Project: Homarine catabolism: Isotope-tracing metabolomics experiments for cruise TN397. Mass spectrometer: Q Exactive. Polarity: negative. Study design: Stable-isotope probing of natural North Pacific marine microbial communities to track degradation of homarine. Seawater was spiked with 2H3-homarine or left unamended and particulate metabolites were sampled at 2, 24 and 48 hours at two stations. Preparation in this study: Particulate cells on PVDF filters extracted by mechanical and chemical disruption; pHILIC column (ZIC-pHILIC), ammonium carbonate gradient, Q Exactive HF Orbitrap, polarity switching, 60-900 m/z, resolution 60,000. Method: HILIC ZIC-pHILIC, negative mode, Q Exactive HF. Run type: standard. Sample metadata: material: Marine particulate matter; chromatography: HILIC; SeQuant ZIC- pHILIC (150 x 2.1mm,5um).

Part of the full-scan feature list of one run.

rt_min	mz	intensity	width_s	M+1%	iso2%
14.27	200.094	5.2e4	16	-	-
14.27	174.078	4.2e4	20	-	-
14.27	99.055	4.1e4	9	-	-
14.28	122.035	2.8e5	7	-	-
14.28	162.078	5.7e4	19	-	-
14.28	158.046	5.3e4	12	-	-
14.28	159.030	4.9e4	17	-	-
14.28	283.637	4.5e4	37	-	-
14.28	150.959	3.8e4	8	-	-
14.28	88.039	3.7e4	10	-	-
14.30	95.060	4.6e4	24	-	-
14.30	61.222	4.4e4	15	-	-
14.30	117.045	3.8e4	14	-	-
14.31	215.009	4.4e4	22	-	-
14.35	131.035	3.9e5	14	-	-
14.35	98.966	2.7e5	43	-	-
14.35	423.031	4.0e4	10	-	-
14.35	93.045	3.8e4	6	-	-
14.36	210.078	5.7e4	16	-	-
14.36	151.050	5.5e4	17	-	-
14.36	178.061	5.3e4	12	-	-
14.36	148.062	4.4e4	12	-	-
14.36	158.035	3.7e4	6	-	-
14.36	169.051	3.3e4	6	-	-
14.38	214.082	1.3e5	8	-	-
14.38	61.027	8.6e4	13	-	-
14.38	167.057	4.1e4	7	-	-
14.41	137.046	5.9e4	24	-	-
14.42	61.004	6.3e4	8	-	-
14.44	205.073	4.9e4	8	-	-
14.44	237.124	4.7e4	6	-	-
14.46	114.055	3.6e4	11	-	-
14.49	84.044	3.4e4	6	-	-
14.50	107.037	7.0e4	14	-	-
14.50	179.057	6.7e4	29	-	-
14.52	116.034	4.7e4	20	-	-
14.52	123.067	4.3e4	8	-	-
14.52	80.024	3.9e4	16	-	-
14.52	158.035	3.1e4	6	-	-
14.54	157.011	6.2e4	60	-	-
14.54	215.009	3.8e4	6	-	-
14.55	93.000	6.5e4	35	-	-
14.57	61.998	1.2e5	99	-	-
14.57	191.057	6.1e4	17	-	-
14.58	98.966	2.3e5	13	-	-
14.58	143.107	1.8e5	261	-	-
14.58	205.073	5.7e4	24	-	-
14.58	211.912	5.4e4	15	-	-
14.58	154.061	4.9e4	11	-	-
14.58	117.045	4.7e4	6	-	-
14.58	248.767	3.6e4	9	-	-
14.60	88.039	3.8e4	10	-	-
14.61	180.077	5.6e4	10	-	-
14.61	117.928	4.9e4	39	-	-
14.61	119.043	4.6e4	9	-	-
14.61	169.051	4.1e4	6	-	-
14.61	132.030	3.4e4	8	-	-
14.63	98.955	2.3e5	28	-	-
14.63	192.972	4.1e4	14	-	-
14.63	158.016	3.8e4	10	-	-
14.63	115.003	3.4e4	18	-	-
14.64	118.941	8.7e4	20	-	-
14.64	200.094	7.3e4	48	-	-
14.64	115.050	6.5e4	38	-	-
14.64	96.019	4.9e4	12	-	-
14.64	228.070	4.8e4	61	-	-
14.66	61.004	1.1e5	7	-	-
14.66	216.897	7.1e4	9	-	-
14.66	176.932	6.2e4	41	-	-
14.66	252.921	4.9e4	13	-	-
14.67	136.939	3.2e5	24	-	-
14.67	194.930	9.8e4	37	-	-
14.67	61.027	9.5e4	20	-	-
14.67	97.958	5.4e4	10	-	-
14.67	138.937	4.8e4	18	-	-
14.67	91.039	4.4e4	8	-	-
14.69	210.908	6.6e4	36	-	-
14.69	117.045	4.6e4	5	-	-
14.69	237.089	4.4e4	11	-	-
14.71	152.917	1.0e5	26	-	-
14.71	94.963	4.6e4	9	-	-
14.72	213.088	6.5e4	19	-	-
14.72	124.059	3.5e4	17	-	-
14.74	61.036	9.2e4	57	-	-
14.75	135.030	1.1e5	50	-	-
14.75	148.062	6.7e4	15	-	-
14.75	158.035	5.4e4	42	-	-
14.75	93.028	4.7e4	9	-	-
14.75	127.014	4.0e4	10	-	-
14.77	61.037	8.3e4	8	-	-
14.78	108.044	3.8e4	7	-	-
14.80	61.004	9.1e4	7	-	-
14.80	214.080	7.7e4	20	-	-
14.80	94.992	3.8e4	11	-	-
14.81	98.966	2.4e5	4	-	-
14.83	61.017	4.1e5	11	-	-
14.83	143.107	1.9e5	77	-	-
14.83	176.057	6.8e4	10	-	-
14.83	123.030	5.6e4	17	-	-
14.83	99.055	4.8e4	79	-	-
